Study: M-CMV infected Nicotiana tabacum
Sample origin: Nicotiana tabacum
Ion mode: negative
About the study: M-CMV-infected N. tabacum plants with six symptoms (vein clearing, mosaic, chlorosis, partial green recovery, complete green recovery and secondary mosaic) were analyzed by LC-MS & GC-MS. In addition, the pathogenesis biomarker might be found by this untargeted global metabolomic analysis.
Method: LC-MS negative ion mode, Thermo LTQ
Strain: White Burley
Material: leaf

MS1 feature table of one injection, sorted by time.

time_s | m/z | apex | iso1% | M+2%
42 | 569.1 | 3.0e3 | - | -
42 | 414.0 | 2.9e3 | - | -
42 | 496.2 | 2.8e3 | - | -
42 | 484.1 | 2.8e3 | - | -
42 | 444.1 | 2.6e3 | - | -
42 | 662.1 | 2.3e3 | - | -
42 | 574.1 | 2.2e3 | - | -
42 | 262.0 | 2.2e3 | - | -
42 | 577.2 | 1.7e3 | - | -
43 | 368.1 | 9.4e3 | - | -
43 | 308.0 | 7.4e3 | - | -
43 | 90.1 | 6.3e3 | - | -
43 | 419.1 | 3.8e3 | 42 | -
43 | 244.2 | 3.5e3 | - | -
43 | 566.1 | 3.3e3 | - | -
43 | 544.0 | 3.2e3 | - | -
43 | 583.1 | 2.3e3 | - | -
43 | 304.0 | 2.1e3 | - | -
43 | 252.1 | 2.1e3 | - | -
43 | 293.0 | 2.0e3 | - | -
43 | 440.0 | 1.9e3 | - | -
43 | 481.2 | 1.7e3 | - | -
43 | 604.2 | 1.5e3 | - | -
43 | 531.2 | 1.4e3 | - | -
43 | 868.4 | 1.2e3 | - | -
43 | 120.0 | 5.1e3 | - | -
43 | 278.3 | 5.0e3 | - | -
43 | 309.1 | 2.9e3 | - | -
43 | 273.0 | 2.7e3 | - | -
43 | 257.0 | 2.1e3 | - | -
43 | 678.2 | 1.3e3 | - | -
44 | 153.0 | 9.4e3 | - | -
44 | 299.1 | 5.9e3 | - | -
44 | 194.2 | 5.5e3 | - | -
44 | 212.0 | 4.8e3 | - | -
44 | 501.0 | 2.8e3 | - | -
44 | 533.2 | 1.8e3 | - | -
44 | 276.1 | 1.7e3 | - | -
44 | 272.1 | 1.7e3 | - | -
44 | 274.1 | 1.6e3 | - | -
44 | 386.0 | 1.5e3 | - | -
44 | 722.1 | 1.5e3 | - | -
44 | 571.1 | 1.5e3 | - | -
44 | 758.9 | 1.4e3 | - | -
44 | 464.7 | 1.4e3 | - | -
44 | 376.1 | 1.2e3 | - | -
44 | 512.1 | 1.1e3 | - | -
44 | 354.1 | 6.5e3 | - | -
44 | 260.2 | 6.0e3 | - | -
44 | 360.7 | 3.0e3 | - | -
44 | 235.0 | 2.9e3 | - | -
44 | 377.1 | 2.6e3 | - | -
44 | 503.2 | 2.0e3 | - | -
44 | 530.2 | 1.8e3 | - | -
44 | 729.0 | 1.8e3 | - | -
44 | 810.4 | 1.7e3 | - | -
44 | 589.2 | 1.4e3 | - | -
44 | 562.9 | 1.3e3 | - | -
44 | 500.3 | 1.3e3 | - | -
44 | 593.1 | 1.1e3 | - | -
44 | 541.1 | 1.0e3 | - | -
45 | 189.1 | 6.6e3 | - | -
45 | 172.2 | 4.8e3 | - | -
45 | 450.9 | 2.0e3 | - | -
45 | 536.1 | 1.8e3 | - | -
45 | 592.6 | 1.4e3 | - | -
45 | 580.2 | 1.3e3 | - | -
45 | 475.0 | 1.2e3 | - | -
45 | 625.0 | 1.0e3 | - | -
45 | 259.0 | 7.1e3 | - | -
45 | 438.2 | 4.8e3 | - | -
45 | 241.2 | 3.7e3 | - | -
45 | 461.1 | 1.9e3 | - | -
45 | 617.0 | 1.7e3 | - | -
45 | 585.3 | 1.6e3 | - | -
45 | 460.2 | 1.2e3 | - | -
45 | 586.2 | 1.2e3 | 51 | -
46 | 437.2 | 8.4e3 | - | -
46 | 473.2 | 2.6e3 | - | -
46 | 493.1 | 2.5e3 | - | -
46 | 439.1 | 2.4e3 | - | -
46 | 599.0 | 2.2e3 | - | -
46 | 265.1 | 2.1e3 | - | -
46 | 831.0 | 2.0e3 | - | -
46 | 455.1 | 1.8e3 | - | -
46 | 339.1 | 1.7e3 | - | -
46 | 474.2 | 1.7e3 | - | -
46 | 418.3 | 1.6e3 | - | -
46 | 629.2 | 1.3e3 | - | -
46 | 456.2 | 1.1e3 | - | -
46 | 159.1 | 6.6e3 | - | -
46 | 177.0 | 6.3e3 | - | -
46 | 275.1 | 4.8e3 | - | -
46 | 201.9 | 3.0e3 | - | -
46 | 266.1 | 2.4e3 | - | -
46 | 478.2 | 2.3e3 | - | -
46 | 503.3 | 2.1e3 | - | -
46 | 522.2 | 1.7e3 | - | -
46 | 601.1 | 1.2e3 | - | -
46 | 459.2 | 1.2e3 | - | -
